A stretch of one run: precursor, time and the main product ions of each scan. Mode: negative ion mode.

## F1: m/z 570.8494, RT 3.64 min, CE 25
strong (>30%): 174.9561 304.9149 434.8733
medium (5-30%): 170.1062 177.0568 347.1703

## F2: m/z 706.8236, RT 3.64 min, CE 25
strong (>30%): 112.9853 174.9565 215.9845 304.9162 434.8750
medium (5-30%): 168.0467 487.2509

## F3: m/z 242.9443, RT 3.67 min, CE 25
strong (>30%): 174.9559
medium (5-30%): 146.9608

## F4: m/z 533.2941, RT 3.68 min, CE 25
strong (>30%): 465.3064
medium (5-30%): 174.9557
weak (<5%): 96.9595 362.7487

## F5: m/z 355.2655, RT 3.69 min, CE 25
strong (>30%): 213.7839 218.9830 355.2668
medium (5-30%): 150.9460 165.1042 174.9572 218.9512 238.1617

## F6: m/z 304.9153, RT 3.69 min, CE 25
strong (>30%): 174.9559
medium (5-30%): 146.9607
weak (<5%): 304.9146

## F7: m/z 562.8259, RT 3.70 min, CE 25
strong (>30%): 174.9565 185.6032 189.8999 214.3788

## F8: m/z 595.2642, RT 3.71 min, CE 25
strong (>30%): 465.3070 595.2659
medium (5-30%): 79.9974 94.0110 174.9568 586.6864

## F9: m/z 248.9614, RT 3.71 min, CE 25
strong (>30%): 112.9849
medium (5-30%): 180.9120 180.9235
weak (<5%): 180.9729

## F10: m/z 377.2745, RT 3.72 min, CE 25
strong (>30%): 377.2743
medium (5-30%): 104.9533
weak (<5%): 162.2917 175.3618 355.5097

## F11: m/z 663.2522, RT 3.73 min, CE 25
strong (>30%): 595.2648
medium (5-30%): 102.9564 112.9852 143.1039 174.9567 215.0371 215.0579 465.3063

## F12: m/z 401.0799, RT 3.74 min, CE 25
strong (>30%): 112.9848 248.9053 313.0999 331.1096 357.0901
medium (5-30%): 76.8809 82.9723 174.9552 264.8773 289.1428 307.0245 309.2867

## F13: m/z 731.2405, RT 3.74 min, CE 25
strong (>30%): 174.9559 595.2647
medium (5-30%): 102.9566 112.9849 125.0453 232.9585 465.3077

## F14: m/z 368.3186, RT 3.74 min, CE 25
strong (>30%): 130.0866 164.9268 174.9561 368.3187
medium (5-30%): 92.0313 107.0648 194.1133 214.0147 214.0377 218.9193 232.9169

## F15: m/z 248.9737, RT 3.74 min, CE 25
strong (>30%): 112.9849 248.9740
medium (5-30%): 180.9117 180.9227
weak (<5%): 180.9732

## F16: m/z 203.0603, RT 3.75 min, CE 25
strong (>30%): 161.0129
medium (5-30%): 114.9379 118.9653 156.9990 158.9967 203.0607

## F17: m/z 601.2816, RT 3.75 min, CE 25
strong (>30%): 465.3057
medium (5-30%): 78.9109 112.9853 124.9546 174.9581 507.2935 533.2953

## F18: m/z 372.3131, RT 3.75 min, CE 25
strong (>30%): 174.9559 304.9150
medium (5-30%): 216.9353 235.9263
weak (<5%): 185.8748 252.9496

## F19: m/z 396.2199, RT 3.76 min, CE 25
strong (>30%): 191.9465 396.2192
medium (5-30%): 136.1315 146.9230 174.9569 217.7521

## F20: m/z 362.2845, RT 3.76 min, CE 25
strong (>30%): 158.9786 164.9277 174.9563 226.9665
medium (5-30%): 176.0371 201.7959 205.8340 217.9767 251.0990 294.8881

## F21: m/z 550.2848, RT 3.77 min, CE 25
strong (>30%): 278.9165 465.3064 550.2849
medium (5-30%): 93.1015 96.9595 214.9246 221.2310 346.9023 466.3118
weak (<5%): 108.9305 465.0543

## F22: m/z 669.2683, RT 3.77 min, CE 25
strong (>30%): 465.3073
medium (5-30%): 112.9848 145.1425 165.1508 170.1223 174.9561 190.1470 310.9359 346.2307 533.2961

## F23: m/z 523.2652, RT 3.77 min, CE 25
strong (>30%): 465.3066 523.2655
medium (5-30%): 90.8832 131.9023 174.9560 187.8842

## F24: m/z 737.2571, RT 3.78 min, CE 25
strong (>30%): 465.3080 533.2934
medium (5-30%): 112.9846 190.0463 234.7453 241.8512 297.2547 440.4909 664.9330

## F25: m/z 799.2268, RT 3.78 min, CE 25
strong (>30%): 174.9566 595.2634
medium (5-30%): 250.0864 431.1253 465.3066 539.0595

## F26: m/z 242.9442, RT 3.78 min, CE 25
strong (>30%): 174.9558
medium (5-30%): 146.9607

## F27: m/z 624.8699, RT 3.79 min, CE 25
strong (>30%): 77.0675 164.9282 215.2194 216.9441 284.9327 400.0005

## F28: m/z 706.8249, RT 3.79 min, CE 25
strong (>30%): 112.9846 174.9564 304.9148 434.8721
medium (5-30%): 101.0547 119.0206 352.1492 578.9080 671.9312

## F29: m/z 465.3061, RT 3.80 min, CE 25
strong (>30%): 465.3061
medium (5-30%): 96.9593

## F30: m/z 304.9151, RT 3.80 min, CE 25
strong (>30%): 174.9559
medium (5-30%): 146.9608
weak (<5%): 304.9160

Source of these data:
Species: Homo sapiens
Instrument: ABI Sciex 6600 TripleTOF
Sample: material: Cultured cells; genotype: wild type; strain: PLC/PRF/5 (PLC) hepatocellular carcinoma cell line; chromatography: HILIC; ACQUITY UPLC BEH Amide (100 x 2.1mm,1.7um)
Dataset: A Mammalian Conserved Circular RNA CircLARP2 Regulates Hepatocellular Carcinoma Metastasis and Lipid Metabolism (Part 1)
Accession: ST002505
